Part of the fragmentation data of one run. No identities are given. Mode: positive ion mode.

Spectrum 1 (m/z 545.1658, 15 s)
dominant, 33-100% at m/z 365.1040.
intermediate, 8-33% at m/z 337.1034 366.1045.
minor, 0-8% at m/z 203.0524.

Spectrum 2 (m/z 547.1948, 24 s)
dominant, 33-100% at m/z 337.1037.
intermediate, 8-33% at m/z 233.0769 338.1073.
minor, 0-8% at m/z 339.1130.

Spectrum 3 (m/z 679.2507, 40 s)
dominant, 33-100% at m/z 337.1028 365.1335.
intermediate, 8-33% at m/z 338.1058 366.1405.
minor, 0-8% at m/z 163.0757 367.1403.

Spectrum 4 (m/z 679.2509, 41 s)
dominant, 33-100% at m/z 337.1035 365.1358 366.1404.
intermediate, 8-33% at m/z 338.1050.

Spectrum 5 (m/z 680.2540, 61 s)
dominant, 33-100% at m/z 337.1031 365.1358.
intermediate, 8-33% at m/z 338.1105 366.1364.
minor, 0-8% at m/z 367.1400.

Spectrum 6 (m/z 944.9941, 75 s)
dominant, 33-100% at m/z 337.1054 365.0163 365.1358 559.7128 583.9005 750.9006 820.2676 932.0566 944.9878.
intermediate, 8-33% at m/z 908.2459.

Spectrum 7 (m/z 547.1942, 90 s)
dominant, 33-100% at m/z 337.1056.
intermediate, 8-33% at m/z 233.0784 338.1098 407.0563.
minor, 0-8% at m/z 234.0738 291.1914 339.1140 371.9527 399.9319 405.0152 422.5131 478.7629 479.1209 490.1794 513.4029 518.9961 529.1182.

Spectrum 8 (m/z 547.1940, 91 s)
dominant, 33-100% at m/z 337.1042.
intermediate, 8-33% at m/z 233.0778 338.1093 365.1423.
minor, 0-8% at m/z 161.0290 163.0782 234.0756 292.9504 337.0199 352.8390 366.8522 371.0813 391.0891 391.9931 430.7879.

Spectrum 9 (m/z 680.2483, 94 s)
dominant, 33-100% at m/z 337.1014 365.1330.
intermediate, 8-33% at m/z 366.1345.
minor, 0-8% at m/z 338.0968 367.1391 523.9389 554.3782.

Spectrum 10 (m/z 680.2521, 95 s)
dominant, 33-100% at m/z 337.1027 365.1347.
intermediate, 8-33% at m/z 338.1080 366.1395.
minor, 0-8% at m/z 339.1094 365.0864 367.1295 409.0591 517.8265.

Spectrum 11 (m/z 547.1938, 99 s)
dominant, 33-100% at m/z 337.1049.
intermediate, 8-33% at m/z 233.0746 338.1078.
minor, 0-8% at m/z 131.0013 164.9200 212.9960 289.0973 337.1918 370.8429 382.0462 405.7481 421.8647 429.1663 431.0240 456.7324 457.2510 460.9256 468.9678 470.8298 474.7990 513.6715.

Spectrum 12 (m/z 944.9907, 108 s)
dominant, 33-100% at m/z 173.0826 337.1031 338.1112 365.1234 562.9183 631.8114 652.8109 774.6186 843.5728 852.6637.

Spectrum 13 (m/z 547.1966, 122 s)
dominant, 33-100% at m/z 337.1052.
intermediate, 8-33% at m/z 233.0784 338.1196 512.9053.
minor, 0-8% at m/z 105.0357 234.0828 356.9774 384.8932 395.0114 410.9862 417.1484 417.9696 432.7644 474.8756.

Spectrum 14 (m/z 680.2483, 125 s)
dominant, 33-100% at m/z 337.1038 365.1335.
intermediate, 8-33% at m/z 338.1051 366.1384.
minor, 0-8% at m/z 367.1376 603.0498.

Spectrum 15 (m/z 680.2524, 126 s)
dominant, 33-100% at m/z 337.1011 365.1348.
intermediate, 8-33% at m/z 338.1077 366.1363.
minor, 0-8% at m/z 206.9271 365.2050 367.1593 528.8275 628.8354.

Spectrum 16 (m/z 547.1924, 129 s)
dominant, 33-100% at m/z 337.1032.
intermediate, 8-33% at m/z 105.0500 338.1041 474.7505.
minor, 0-8% at m/z 233.0747 316.9646 337.0577 349.2258 353.2151 365.1386 374.1998 433.8935 484.9009 524.8705.

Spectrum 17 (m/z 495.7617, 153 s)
dominant, 33-100% at m/z 337.1028 338.1042.
intermediate, 8-33% at m/z 252.1333 311.0811 403.3932.
minor, 0-8% at m/z 185.0756 227.0870 275.0456 309.0341 334.9441 339.1217 346.1602 352.0021 365.1303 365.1511 367.0393 377.1146 390.0847 399.9127 417.9166 431.0096 450.7717 462.9622.

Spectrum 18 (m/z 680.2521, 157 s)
dominant, 33-100% at m/z 337.1042 365.1339.
intermediate, 8-33% at m/z 338.1076 366.1395.

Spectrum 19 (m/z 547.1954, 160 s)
dominant, 33-100% at m/z 337.1045.
intermediate, 8-33% at m/z 233.0778 338.1123.
minor, 0-8% at m/z 185.0269 234.0743 237.0331 337.1575 339.1032 365.1382 369.0956 381.0356 387.0999 388.9767 395.4653 401.0412 434.8284 458.0185.

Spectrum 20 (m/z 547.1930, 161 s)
dominant, 33-100% at m/z 337.1051.
intermediate, 8-33% at m/z 233.0754 338.1045.
minor, 0-8% at m/z 295.0068 307.1422 339.1015 341.0930 367.0418 400.6516 401.0851 424.0207.

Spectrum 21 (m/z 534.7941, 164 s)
dominant, 33-100% at m/z 155.0816 337.1024.
intermediate, 8-33% at m/z 127.0844 186.0698 252.1349 303.1050 338.1017 360.7240 457.7481 458.2478.
minor, 0-8% at m/z 151.0686 164.9233 194.1148 210.1535 225.1091 244.1245 246.0713 253.1345 262.8815 283.1552 283.1822 288.9639 297.0408 313.1324 337.2085 349.1916 401.8895 405.9409 417.0806 430.1238 446.2436 479.2727 494.4462 509.0708 526.3050 533.2425.

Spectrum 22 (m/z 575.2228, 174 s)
dominant, 33-100% at m/z 337.1041 365.1333 366.1345.
intermediate, 8-33% at m/z 261.1122 262.1118 338.1034.
minor, 0-8% at m/z 139.0451 139.0775 145.0262 157.0492 163.0744 166.0326 185.0741 215.0198 225.0700 243.0949 286.0578 287.0578 301.9608 307.0931 317.1104 337.1681 338.1520 395.0420 403.0849 420.2177 439.9172 445.9531 476.0617 490.0607 493.6899 496.2516 502.8120 530.7601 535.1597 535.2466.

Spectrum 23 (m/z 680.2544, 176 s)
dominant, 33-100% at m/z 337.1033 365.1347.
intermediate, 8-33% at m/z 366.1387.
minor, 0-8% at m/z 243.0953 338.1048 367.1425.

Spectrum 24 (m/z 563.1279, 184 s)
dominant, 33-100% at m/z 251.1246 337.1028.
intermediate, 8-33% at m/z 171.0507 179.0188 185.0083 237.0338 253.1348 269.0613 365.1422 366.1402 385.0792 389.0312 517.1259.
minor, 0-8% at m/z 149.0596 153.0084 175.1143 185.0828 201.0040 213.1245 219.0152 249.1038 252.1413 254.0012 255.0222 255.0496 261.0748 277.0648 285.0645 315.1204 325.0563 339.0526 386.0844 403.0927 421.1101 504.8617 521.1227.

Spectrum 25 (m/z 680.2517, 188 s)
dominant, 33-100% at m/z 337.1028 365.1342.
intermediate, 8-33% at m/z 338.1070 366.1383.

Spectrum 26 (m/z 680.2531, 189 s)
dominant, 33-100% at m/z 337.1036 365.1342.
intermediate, 8-33% at m/z 338.1073 366.1385.

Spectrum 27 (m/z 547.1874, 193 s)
dominant, 33-100% at m/z 337.1042.
intermediate, 8-33% at m/z 233.0757 338.1085.
minor, 0-8% at m/z 241.0850 307.1192 365.1334.

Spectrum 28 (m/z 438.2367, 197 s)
dominant, 33-100% at m/z 438.2406.
intermediate, 8-33% at m/z 147.0201 167.0678 185.9997 187.0331 191.0178 193.0815 196.1055 201.0916 204.0536 207.0977 211.0185 223.1572 231.0587 237.1027 251.1168 255.1762 260.8779 263.0119 263.0754 264.1308 269.0759 271.0575 282.0877 285.1031 311.1408 325.0250 337.0990 338.1033 343.0155 349.0229 373.0826 396.2213 407.9504 408.0461 418.0056.

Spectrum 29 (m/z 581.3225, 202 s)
dominant, 33-100% at m/z 267.1553 337.1036 338.1063.
intermediate, 8-33% at m/z 261.1595 268.1565 279.1274 365.1378.
minor, 0-8% at m/z 85.0623 155.0698 233.0715 249.1158 251.1642 260.0523 263.1302 265.1143 269.1372 278.1168 283.0532 299.0483 326.1527 339.0987 353.1544 363.0336 366.1453 373.1001 391.1478 407.1462 408.1560 411.4442 415.0562 417.0654 489.0695 489.1129 518.7256 523.2202 537.1785.

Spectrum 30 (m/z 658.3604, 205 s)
dominant, 33-100% at m/z 279.1304 435.2486 658.3585.
intermediate, 8-33% at m/z 280.1332 281.1356 337.1035 366.1490 386.7316 433.1997 435.7571 472.9221 481.2900 484.2755 492.1772 519.2990 519.7932 520.2983 656.3439.
minor, 0-8% at m/z 139.0280 187.1221 279.2611 315.0931 317.0946 337.0786 339.2031 373.2387 385.0967 452.2188 458.5132 470.6639 482.2969 524.2780 541.2175 544.2636 555.1487 583.0532.

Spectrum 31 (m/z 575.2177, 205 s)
dominant, 33-100% at m/z 337.1032 365.1349.
intermediate, 8-33% at m/z 149.0561 181.0491 233.0788 249.1171 261.1080 262.1107 265.1383 331.1055 366.1420.
minor, 0-8% at m/z 141.0406 149.0972 151.0699 177.1198 207.1056 207.1357 219.0518 261.0370 261.0659 261.1396 267.0515 271.1470 305.0378 338.1046 339.1107 359.0755 363.0509 365.0983 375.1280 379.0063 431.1809 441.1551 449.1134 457.5596 470.3946.

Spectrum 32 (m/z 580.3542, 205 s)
dominant, 33-100% at m/z 265.1393 267.1548 337.1022.
intermediate, 8-33% at m/z 133.0881 162.1145 169.0433 192.0605 193.1004 204.0765 205.0825 219.0994 235.0982 253.0578 261.1576 265.1078 267.1145 325.2036 338.1094 339.1174 365.1379 406.7394 463.5361 578.2459.
minor, 0-8% at m/z 143.1216 167.0707 168.0762 181.0532 187.0777 233.1266 269.1373 269.1571 276.0675 285.0715 352.0985 394.0418 452.8623.

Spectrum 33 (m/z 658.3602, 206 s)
dominant, 33-100% at m/z 279.1334 658.3596.
intermediate, 8-33% at m/z 293.1244 386.7248 435.2482 435.3061 481.2906 519.2968 520.2907 544.2731 656.3414.
minor, 0-8% at m/z 105.0365 155.0840 272.0154 279.2676 280.1388 313.0688 338.2087 340.1089 388.2206 401.0228 435.7553 436.2536 445.0998 459.5513 484.2943 491.7794 498.1224 503.3112 519.7972 532.5918 536.6669 543.2045 568.8234 576.8301 578.3272.

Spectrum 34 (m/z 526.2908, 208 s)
dominant, 33-100% at m/z 337.1053 526.2874.
intermediate, 8-33% at m/z 159.0003 175.0736 181.0477 191.0418 219.0990 231.0527 243.0899 247.0123 247.0465 260.0921 262.0597 268.1459 269.0664 278.0865 279.1292 281.1254 293.1372 297.0882 305.0980 315.1028 320.1078 321.1710 324.1596 325.0982 336.0641 339.1061 349.0575 351.2350 353.1705 365.1330 374.1088 389.0827 479.2302 484.1200.

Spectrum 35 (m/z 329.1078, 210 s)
dominant, 33-100% at m/z 149.0591.
intermediate, 8-33% at m/z 105.0332 213.0395 249.0661.
minor, 0-8% at m/z 91.0541 98.9732 106.0365 137.0958 143.0882 161.1043 167.0686 181.0543 197.0921 205.0535 205.0792 219.1169 231.0564 231.0969 249.1129 267.0866 269.0824 291.0286.

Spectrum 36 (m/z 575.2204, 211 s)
dominant, 33-100% at m/z 181.0468 261.1078 337.1010 365.1327.
intermediate, 8-33% at m/z 110.0387 137.0607 140.0417 197.0735 208.1518 219.0620 253.1004 262.1084 263.1250 265.1530 282.1223 286.1023 287.0606 325.1920 327.1213 333.0865 338.1064 338.7032 366.1401 389.1526 413.2017 420.0150 454.7829.
minor, 0-8% at m/z 89.0615 166.0872 175.0912 270.0828 283.1856 327.1801 365.0505 394.1131 407.3976.

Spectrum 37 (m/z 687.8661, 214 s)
dominant, 33-100% at m/z 687.8663.
intermediate, 8-33% at m/z 329.1972 337.1022 338.1068 339.1156 366.1335 367.2363 386.7032 387.1316 515.1597 534.7616 538.6005 559.5820 560.9014 573.7631 575.1105 619.5551 641.0238 685.2250.
minor, 0-8% at m/z 321.1318 327.1534 344.0536 403.0982 431.1562 436.0634 455.9997 525.1298 559.0844 561.1172 576.1018 592.2326 593.0691 630.0859 638.2110 648.0029 686.3165.

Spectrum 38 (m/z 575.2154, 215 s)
dominant, 33-100% at m/z 337.1046 365.1335 575.2075.
intermediate, 8-33% at m/z 261.1088 338.1118 339.1120 365.0789 366.1325.
minor, 0-8% at m/z 105.0310 149.0494 169.0451 181.0427 209.1562 225.1287 233.0846 250.1217 253.0872 259.1051 260.1547 270.9524 283.0775 291.0367 306.8440 317.0503 329.2057 336.1472 339.9857 366.2973 367.0581 368.1460 369.1545 388.0451 389.9801 397.0127 438.9722 573.2039.

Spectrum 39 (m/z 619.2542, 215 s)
dominant, 33-100% at m/z 307.1492 473.2061 619.2532.
intermediate, 8-33% at m/z 183.0547 277.1429 279.1223 279.1603 309.1279 311.1422 337.1032 338.1055 339.1640 365.1362 488.7290 499.2589 616.3594.
minor, 0-8% at m/z 113.0475 216.9437 245.0528 248.1318 257.1254 271.0562 281.1227 306.1514 331.1003 349.0998 373.0232 417.0741 456.9977 496.1037 501.0632 539.0148 545.9437 576.2036 578.9376 606.1170.

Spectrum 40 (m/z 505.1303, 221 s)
dominant, 33-100% at m/z 267.1541 505.1350.
intermediate, 8-33% at m/z 181.0466 182.0524 215.0210 221.1175 273.0193 342.0955 365.0763.
minor, 0-8% at m/z 99.0469 135.1172 137.0971 143.1326 149.0600 149.0945 165.0491 197.0827 203.0688 211.1723 213.0107 219.1111 226.0908 249.1486 268.1589 270.0597 303.1668 347.1063 350.0540 357.1697 391.1555 401.0690 407.0564 414.8842 422.9207 445.1158 503.3191.

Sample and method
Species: Homo sapiens
MS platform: maXis
Study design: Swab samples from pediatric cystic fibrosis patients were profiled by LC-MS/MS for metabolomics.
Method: maXis LC-MS/MS
Clinical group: pediatric cystic fibrosis
Project: Pediatric CF samples
